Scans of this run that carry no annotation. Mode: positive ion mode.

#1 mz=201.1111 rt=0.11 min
111.079 | 31%; 129.040 | 98%; 147.066 | 6%; 169.090 | 14%; 183.073 | 100%

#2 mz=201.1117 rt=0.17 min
101.124 | 4%; 111.118 | 30%; 129.110 | 96%; 147.173 | 6%; 155.124 | 4%; 169.011 | 18%; 173.064 | 6%; 183.101 | 100%

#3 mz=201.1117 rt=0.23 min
111.092 | 26%; 129.083 | 96%; 147.106 | 7%; 169.043 | 17%; 173.049 | 5%; 183.087 | 100%

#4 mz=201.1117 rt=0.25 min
101.108 | 4%; 111.091 | 28%; 129.034 | 100%; 147.018 | 6%; 168.969 | 17%; 173.014 | 5%; 183.061 | 99%

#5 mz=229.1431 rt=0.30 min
83.110 | 5%; 111.120 | 8%; 129.102 | 38%; 147.089 | 44%; 193.166 | 13%; 211.187 | 100%

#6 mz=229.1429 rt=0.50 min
83.118 | 5%; 111.097 | 6%; 129.102 | 36%; 141.167 | 5%; 147.081 | 47%; 193.134 | 11%; 211.164 | 100%

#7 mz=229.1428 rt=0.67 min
111.133 | 7%; 129.102 | 39%; 141.181 | 4%; 147.076 | 47%; 193.123 | 13%; 211.122 | 100%

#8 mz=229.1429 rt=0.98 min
111.093 | 7%; 129.104 | 34%; 147.091 | 43%; 193.092 | 10%; 211.153 | 100%

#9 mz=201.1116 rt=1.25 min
111.120 | 27%; 129.103 | 100%; 147.113 | 7%; 169.131 | 13%; 183.147 | 96%

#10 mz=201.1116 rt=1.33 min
111.098 | 31%; 129.101 | 100%; 147.042 | 8%; 169.030 | 14%; 183.114 | 98%

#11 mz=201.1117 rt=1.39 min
101.120 | 4%; 111.119 | 30%; 129.069 | 99%; 147.081 | 7%; 169.011 | 12%; 183.114 | 100%

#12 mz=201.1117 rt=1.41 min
101.085 | 5%; 111.077 | 30%; 129.052 | 99%; 147.048 | 8%; 169.019 | 14%; 183.115 | 100%

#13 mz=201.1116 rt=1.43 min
111.116 | 27%; 129.084 | 99%; 147.091 | 7%; 155.073 | 5%; 169.119 | 13%; 183.120 | 100%

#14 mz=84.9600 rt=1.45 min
55.010 | 11%; 57.100 | 100%; 67.064 | 49%; 71.122 | 7%; 76.040 | 6%

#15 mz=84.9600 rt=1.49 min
54.998 | 25%; 57.088 | 100%; 58.006 | 36%; 71.073 | 60%; 72.996 | 34%

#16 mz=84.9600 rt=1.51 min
55.106 | 7%; 57.106 | 100%; 58.997 | 5%; 67.135 | 76%

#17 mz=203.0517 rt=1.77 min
81.056 | 8%; 83.057 | 13%; 143.062 | 100%; 159.134 | 7%; 185.108 | 10%

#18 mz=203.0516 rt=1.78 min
80.933 | 11%; 83.032 | 14%; 143.092 | 100%; 159.192 | 4%; 185.125 | 19%

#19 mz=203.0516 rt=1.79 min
83.036 | 11%; 143.016 | 100%; 159.160 | 6%; 185.086 | 32%

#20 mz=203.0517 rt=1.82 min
113.029 | 11%; 143.097 | 100%; 159.199 | 5%; 185.085 | 14%

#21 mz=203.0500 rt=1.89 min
130.117 | 9%; 134.109 | 4%; 142.985 | 100%; 185.050 | 38%; 188.090 | 5%

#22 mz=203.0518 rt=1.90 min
116.063 | 5%; 143.031 | 100%; 146.064 | 8%; 157.921 | 7%; 160.032 | 11%; 173.005 | 7%; 185.103 | 55%

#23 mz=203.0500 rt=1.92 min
112.982 | 12%; 143.137 | 100%; 158.097 | 29%; 160.079 | 13%; 170.997 | 4%; 172.105 | 7%; 175.086 | 5%; 185.010 | 57%

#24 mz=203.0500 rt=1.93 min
116.127 | 87%; 133.144 | 15%; 143.068 | 72%; 147.128 | 6%; 157.133 | 14%; 158.129 | 100%; 159.137 | 4%; 172.217 | 32%; 185.131 | 41%

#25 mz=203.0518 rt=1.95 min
115.130 | 24%; 116.092 | 62%; 133.121 | 44%; 143.017 | 21%; 146.156 | 5%; 158.132 | 73%; 172.096 | 100%; 175.210 | 8%; 185.164 | 15%

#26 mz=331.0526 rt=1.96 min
225.148 | 15%; 269.115 | 29%; 287.124 | 100%

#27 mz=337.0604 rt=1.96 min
132.018 | 8%; 138.044 | 7%; 146.006 | 4%; 160.072 | 4%; 175.055 | 27%; 203.061 | 100%; 204.006 | 72%; 217.078 | 69%; 221.067 | 12%; 233.043 | 23%; 247.054 | 93%; 275.102 | 7%; 279.130 | 63%; 291.110 | 12%; 293.116 | 11%

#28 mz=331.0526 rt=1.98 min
225.097 | 12%; 269.126 | 29%; 287.117 | 100%

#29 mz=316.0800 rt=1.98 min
136.172 | 5%; 138.141 | 11%; 154.079 | 7%; 156.145 | 6%; 181.206 | 4%; 182.093 | 100%; 183.062 | 6%; 195.126 | 6%; 211.134 | 10%; 225.133 | 5%; 239.169 | 30%; 253.204 | 10%; 256.221 | 11%; 258.154 | 12%; 271.182 | 11%

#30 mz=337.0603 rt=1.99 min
132.014 | 7%; 138.072 | 7%; 146.068 | 4%; 175.075 | 25%; 178.106 | 4%; 203.089 | 100%; 204.028 | 77%; 217.072 | 67%; 221.130 | 11%; 233.107 | 22%; 235.092 | 4%; 247.135 | 95%; 275.125 | 8%; 279.121 | 65%; 291.118 | 16%; 293.143 | 12%

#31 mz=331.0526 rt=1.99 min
225.038 | 12%; 269.035 | 26%; 287.076 | 100%

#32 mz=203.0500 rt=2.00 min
88.104 | 56%; 113.140 | 9%; 116.154 | 56%; 130.174 | 17%; 133.155 | 36%; 143.046 | 53%; 158.184 | 60%; 172.126 | 97%; 173.819 | 4%; 185.072 | 100%; 186.157 | 6%

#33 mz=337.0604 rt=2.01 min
132.048 | 8%; 138.067 | 7%; 146.045 | 5%; 175.051 | 22%; 203.062 | 100%; 204.009 | 75%; 217.070 | 64%; 221.072 | 10%; 233.062 | 18%; 247.110 | 99%; 248.088 | 5%; 275.111 | 9%; 279.103 | 62%; 291.113 | 14%; 293.135 | 12%

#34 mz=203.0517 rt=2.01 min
100.129 | 20%; 113.103 | 7%; 116.063 | 65%; 130.121 | 9%; 133.102 | 27%; 142.989 | 69%; 158.147 | 59%; 161.086 | 8%; 172.199 | 100%; 185.123 | 39%; 186.077 | 5%

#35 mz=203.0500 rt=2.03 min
113.073 | 14%; 115.073 | 17%; 116.108 | 23%; 126.143 | 10%; 130.123 | 6%; 133.125 | 7%; 143.018 | 100%; 158.080 | 37%; 159.164 | 6%; 160.102 | 10%; 167.019 | 7%; 175.191 | 4%; 185.101 | 64%

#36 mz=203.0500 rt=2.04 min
83.110 | 4%; 114.156 | 8%; 115.115 | 13%; 143.142 | 90%; 144.123 | 14%; 145.932 | 9%; 158.150 | 72%; 172.160 | 82%; 175.105 | 16%; 185.039 | 100%; 186.149 | 6%; 188.086 | 18%

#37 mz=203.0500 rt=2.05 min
100.085 | 8%; 112.151 | 7%; 116.118 | 27%; 125.966 | 7%; 130.076 | 10%; 136.989 | 8%; 143.044 | 100%; 150.196 | 10%; 158.105 | 65%; 160.093 | 4%; 172.161 | 78%; 175.087 | 12%; 177.009 | 5%; 185.141 | 65%; 186.082 | 11%

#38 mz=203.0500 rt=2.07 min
81.091 | 4%; 83.042 | 6%; 100.097 | 28%; 113.077 | 6%; 116.090 | 41%; 130.166 | 7%; 133.079 | 30%; 143.111 | 100%; 158.114 | 79%; 158.990 | 8%; 167.099 | 6%; 172.190 | 52%; 184.088 | 17%; 185.050 | 59%; 186.240 | 14%; 188.031 | 6%

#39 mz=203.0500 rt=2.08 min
70.077 | 8%; 83.079 | 8%; 100.139 | 27%; 105.043 | 8%; 113.111 | 17%; 115.050 | 9%; 116.122 | 26%; 126.106 | 10%; 132.138 | 9%; 133.117 | 32%; 141.039 | 8%; 143.039 | 87%; 155.203 | 6%; 158.164 | 56%; 159.182 | 9%; 172.068 | 100%; 185.167 | 36%; 186.167 | 11%

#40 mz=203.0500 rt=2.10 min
88.125 | 18%; 113.107 | 10%; 125.138 | 15%; 128.117 | 13%; 143.151 | 93%; 144.170 | 16%; 146.128 | 10%; 158.111 | 78%; 161.983 | 6%; 170.045 | 6%; 172.078 | 100%; 185.118 | 66%; 186.143 | 6%

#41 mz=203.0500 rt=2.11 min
63.094 | 5%; 110.116 | 7%; 113.112 | 12%; 116.140 | 47%; 117.080 | 5%; 121.130 | 4%; 133.139 | 54%; 141.091 | 5%; 142.969 | 83%; 144.055 | 8%; 160.094 | 4%; 172.131 | 100%; 185.070 | 52%; 186.220 | 4%

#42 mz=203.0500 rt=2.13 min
83.050 | 5%; 116.149 | 74%; 126.159 | 21%; 127.134 | 6%; 130.026 | 16%; 131.120 | 5%; 133.150 | 17%; 143.156 | 79%; 144.130 | 9%; 157.204 | 15%; 159.121 | 11%; 160.132 | 23%; 161.169 | 10%; 171.156 | 9%; 175.113 | 13%; 185.160 | 100%; 186.137 | 18%

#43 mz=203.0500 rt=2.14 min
63.070 | 4%; 116.072 | 23%; 117.079 | 8%; 126.160 | 5%; 132.088 | 5%; 143.134 | 100%; 150.154 | 8%; 158.176 | 100%; 159.130 | 24%; 160.022 | 26%; 166.984 | 7%; 172.201 | 69%; 185.138 | 53%; 186.196 | 16%; 188.052 | 4%

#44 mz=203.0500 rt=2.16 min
72.036 | 7%; 104.898 | 6%; 113.103 | 20%; 115.134 | 30%; 116.125 | 43%; 125.120 | 11%; 127.066 | 8%; 130.119 | 11%; 133.154 | 18%; 140.096 | 5%; 143.050 | 82%; 149.874 | 9%; 157.043 | 15%; 158.104 | 90%; 161.212 | 11%; 172.070 | 100%; 175.175 | 42%; 185.138 | 91%

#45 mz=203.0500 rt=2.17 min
83.119 | 9%; 117.038 | 20%; 128.090 | 13%; 133.134 | 38%; 133.912 | 21%; 143.107 | 71%; 157.080 | 17%; 158.125 | 56%; 159.109 | 7%; 160.012 | 12%; 172.200 | 78%; 175.149 | 11%; 185.106 | 100%

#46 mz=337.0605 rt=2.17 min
132.011 | 8%; 138.051 | 7%; 146.011 | 4%; 175.065 | 25%; 203.084 | 100%; 203.995 | 71%; 217.046 | 67%; 221.072 | 13%; 233.066 | 20%; 247.066 | 90%; 275.105 | 7%; 279.102 | 63%; 291.093 | 12%; 293.102 | 13%

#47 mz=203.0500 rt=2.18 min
84.038 | 5%; 100.089 | 57%; 106.078 | 5%; 114.141 | 27%; 115.125 | 36%; 116.148 | 66%; 130.093 | 11%; 133.144 | 49%; 143.053 | 100%; 160.077 | 5%; 171.135 | 10%; 172.222 | 84%; 175.098 | 24%; 185.122 | 84%; 186.128 | 24%

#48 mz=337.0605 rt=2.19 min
132.051 | 8%; 138.117 | 6%; 175.077 | 23%; 178.161 | 4%; 203.111 | 100%; 204.033 | 67%; 217.107 | 61%; 221.118 | 11%; 233.095 | 18%; 247.122 | 85%; 275.137 | 7%; 279.166 | 58%; 291.124 | 10%; 293.148 | 11%

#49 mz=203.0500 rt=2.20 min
97.026 | 5%; 112.013 | 6%; 113.138 | 7%; 116.108 | 63%; 125.109 | 23%; 133.139 | 21%; 143.046 | 100%; 150.105 | 6%; 157.031 | 11%; 158.144 | 98%; 159.147 | 15%; 173.038 | 5%; 175.148 | 22%; 185.156 | 52%; 186.227 | 17%

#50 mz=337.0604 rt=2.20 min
132.043 | 7%; 138.109 | 7%; 146.064 | 5%; 175.094 | 23%; 178.063 | 5%; 203.099 | 100%; 204.041 | 69%; 217.090 | 67%; 221.098 | 12%; 233.111 | 20%; 247.119 | 88%; 275.162 | 7%; 279.126 | 61%; 291.109 | 10%; 293.140 | 11%

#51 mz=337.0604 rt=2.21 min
132.047 | 7%; 138.074 | 7%; 146.085 | 4%; 175.078 | 24%; 178.024 | 4%; 203.079 | 100%; 204.010 | 71%; 217.061 | 64%; 221.097 | 13%; 233.098 | 18%; 247.079 | 86%; 275.121 | 6%; 279.115 | 60%; 291.093 | 10%; 293.142 | 11%

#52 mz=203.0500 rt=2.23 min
72.044 | 6%; 100.069 | 41%; 114.089 | 9%; 118.147 | 6%; 125.124 | 16%; 126.130 | 9%; 130.163 | 5%; 132.074 | 5%; 133.068 | 11%; 143.098 | 33%; 146.036 | 10%; 157.091 | 11%; 158.136 | 37%; 160.209 | 14%; 172.156 | 100%; 173.049 | 5%; 175.217 | 23%; 185.115 | 47%

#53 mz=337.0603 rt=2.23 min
132.039 | 7%; 138.062 | 7%; 146.046 | 5%; 175.085 | 23%; 203.079 | 100%; 204.010 | 66%; 217.078 | 65%; 221.071 | 11%; 233.081 | 18%; 247.098 | 86%; 275.139 | 7%; 279.110 | 61%; 291.080 | 11%; 293.152 | 11%

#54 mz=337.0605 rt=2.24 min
132.057 | 7%; 138.087 | 6%; 175.053 | 22%; 203.086 | 100%; 204.024 | 71%; 217.055 | 62%; 221.078 | 12%; 233.089 | 18%; 247.128 | 89%; 275.146 | 7%; 279.126 | 59%; 291.078 | 10%; 293.132 | 12%

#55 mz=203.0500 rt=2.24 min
70.102 | 17%; 81.093 | 4%; 115.142 | 6%; 121.162 | 9%; 126.078 | 16%; 133.130 | 34%; 143.036 | 32%; 146.042 | 6%; 150.053 | 8%; 157.147 | 5%; 158.079 | 63%; 159.014 | 5%; 160.133 | 23%; 171.129 | 14%; 172.181 | 100%; 175.050 | 33%; 185.128 | 58%; 186.170 | 7%

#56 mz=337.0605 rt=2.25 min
132.022 | 8%; 138.085 | 6%; 146.027 | 4%; 175.048 | 24%; 178.008 | 4%; 203.054 | 100%; 203.984 | 71%; 217.039 | 64%; 221.039 | 11%; 233.055 | 20%; 247.122 | 88%; 275.083 | 7%; 279.091 | 63%; 291.084 | 9%; 293.114 | 11%

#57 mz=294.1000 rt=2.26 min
132.114 | 19%; 133.122 | 9%; 160.109 | 100%; 161.088 | 78%; 247.167 | 6%; 248.144 | 11%

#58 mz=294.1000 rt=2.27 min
132.092 | 19%; 133.094 | 8%; 160.086 | 100%; 161.074 | 71%; 247.160 | 7%; 248.146 | 11%

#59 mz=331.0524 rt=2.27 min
225.105 | 17%; 269.130 | 34%; 287.132 | 100%; 313.373 | 8%

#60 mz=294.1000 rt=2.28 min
132.099 | 19%; 133.109 | 8%; 160.068 | 100%; 161.057 | 63%; 247.139 | 6%; 248.137 | 10%

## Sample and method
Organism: Homo sapiens
Mass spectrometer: LTQ Orbitrap Velos (Thermo Scientific)
Material: maternal plasma
Title: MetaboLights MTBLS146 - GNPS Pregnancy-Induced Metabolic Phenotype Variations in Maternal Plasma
